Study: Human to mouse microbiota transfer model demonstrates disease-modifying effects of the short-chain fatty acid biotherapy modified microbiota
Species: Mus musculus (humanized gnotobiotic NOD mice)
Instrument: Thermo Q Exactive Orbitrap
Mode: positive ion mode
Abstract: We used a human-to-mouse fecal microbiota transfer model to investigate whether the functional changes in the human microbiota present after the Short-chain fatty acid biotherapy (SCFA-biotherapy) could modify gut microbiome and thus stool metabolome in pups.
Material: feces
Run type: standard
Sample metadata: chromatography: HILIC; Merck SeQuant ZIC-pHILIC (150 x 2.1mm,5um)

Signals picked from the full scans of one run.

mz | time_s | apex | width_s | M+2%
98.071 | 104 | 1.2e6 | 4 | -
140.082 | 104 | 8.9e5 | 4 | -
925.271 | 189 | 2.2e6 | 17 | 59
453.845 | 189 | 1.1e6 | 6 | -
520.141 | 189 | 8.5e5 | 21 | -
850.251 | 190 | 5.1e6 | 16 | 66
687.202 | 190 | 4.1e6 | 16 | -
536.082 | 190 | 2.4e6 | 21 | -
663.454 | 190 | 1.6e6 | 17 | -
684.203 | 191 | 1.5e7 | 17 | 51
702.214 | 191 | 9.7e6 | 18 | 52
776.232 | 191 | 7.5e6 | 18 | 63
552.198 | 191 | 2.5e6 | 17 | -
147.067 | 191 | 2.0e6 | 18 | -
536.057 | 191 | 1.4e6 | 6 | -
522.145 | 191 | 1.1e6 | 17 | -
854.248 | 191 | 9.7e5 | 15 | -
610.286 | 191 | 9.5e5 | 7 | -
536.328 | 191 | 9.2e5 | 9 | -
554.176 | 192 | 1.2e7 | 23 | -
628.195 | 192 | 9.8e6 | 18 | 47
519.139 | 192 | 2.0e6 | 19 | -
466.129 | 192 | 1.4e6 | 22 | -
147.060 | 192 | 1.3e6 | 13 | -
503.108 | 192 | 9.9e5 | 15 | -
558.174 | 192 | 9.3e5 | 15 | -
536.166 | 193 | 4.0e8 | 20 | 36
610.184 | 193 | 1.1e8 | 18 | 42
134.040 | 193 | 2.1e6 | 22 | -
478.178 | 194 | 4.7e6 | 23 | -
680.474 | 194 | 3.1e6 | 15 | -
461.152 | 194 | 2.5e6 | 24 | -
924.271 | 194 | 2.4e6 | 17 | -
521.142 | 194 | 1.8e6 | 19 | -
688.201 | 194 | 1.7e6 | 16 | -
419.316 | 194 | 1.3e6 | 22 | -
484.153 | 194 | 1.1e6 | 18 | -
356.071 | 194 | 1.1e6 | 28 | -
281.052 | 195 | 4.9e6 | 28 | 21
465.128 | 195 | 4.0e6 | 24 | -
445.120 | 195 | 3.5e6 | 27 | -
758.222 | 195 | 2.7e6 | 19 | 49
447.347 | 195 | 1.7e6 | 21 | -
536.277 | 195 | 1.5e6 | 18 | -
553.198 | 195 | 1.3e6 | 18 | -
405.160 | 195 | 1.2e6 | 15 | -
494.173 | 195 | 9.7e5 | 16 | -
134.290 | 195 | 8.6e5 | 23 | -
463.129 | 196 | 1.3e7 | 24 | -
446.121 | 196 | 1.8e6 | 22 | -
480.157 | 197 | 1.8e7 | 25 | 33
371.101 | 197 | 1.1e7 | 28 | 20
464.129 | 197 | 6.7e6 | 25 | -
391.285 | 197 | 5.2e6 | 25 | -
556.175 | 197 | 4.7e6 | 23 | -
350.343 | 197 | 1.2e6 | 27 | -
379.238 | 198 | 3.8e6 | 27 | -
167.056 | 198 | 1.5e6 | 29 | -
447.122 | 198 | 1.4e6 | 4 | -
355.070 | 199 | 2.9e6 | 27 | -
536.033 | 199 | 9.7e5 | 7 | -
389.112 | 200 | 2.0e7 | 32 | -
462.148 | 200 | 4.9e6 | 28 | -
404.160 | 200 | 2.5e6 | 26 | -
244.191 | 200 | 1.2e6 | 39 | -
536.056 | 200 | 1.1e6 | 12 | -
409.136 | 200 | 9.2e5 | 21 | -
339.345 | 201 | 1.1e7 | 32 | -
407.139 | 201 | 3.3e6 | 27 | -
300.199 | 201 | 1.1e6 | 8 | -
190.072 | 202 | 1.7e6 | 27 | -
391.109 | 203 | 4.5e6 | 29 | -
408.136 | 203 | 2.9e6 | 24 | -
112.087 | 203 | 1.2e6 | 5 | -
526.323 | 203 | 1.1e6 | 18 | -
406.139 | 204 | 9.5e6 | 31 | -
307.227 | 205 | 1.9e6 | 28 | -
299.062 | 205 | 1.8e6 | 41 | -
149.045 | 205 | 1.6e6 | 27 | -
355.369 | 206 | 2.1e6 | 28 | -
338.342 | 206 | 4.3e7 | 35 | -
392.110 | 206 | 1.6e6 | 17 | -
226.181 | 206 | 1.6e6 | 35 | -
299.258 | 206 | 1.3e6 | 19 | -
394.244 | 206 | 1.2e6 | 24 | -
297.083 | 207 | 9.6e6 | 35 | 18
336.327 | 207 | 2.0e6 | 30 | -
207.033 | 207 | 1.3e6 | 36 | -
387.133 | 207 | 1.2e6 | 24 | -
325.237 | 207 | 1.1e6 | 19 | -
281.284 | 207 | 9.2e5 | 31 | -
430.244 | 208 | 2.4e6 | 34 | -
310.310 | 208 | 1.8e6 | 37 | -
280.163 | 208 | 1.2e6 | 29 | -
320.316 | 209 | 5.2e6 | 36 | -
315.093 | 209 | 2.8e6 | 27 | -
225.060 | 209 | 1.6e6 | 37 | -
334.117 | 209 | 1.3e6 | 19 | -
295.227 | 209 | 1.2e6 | 25 | -
354.337 | 209 | 8.5e5 | 30 | -
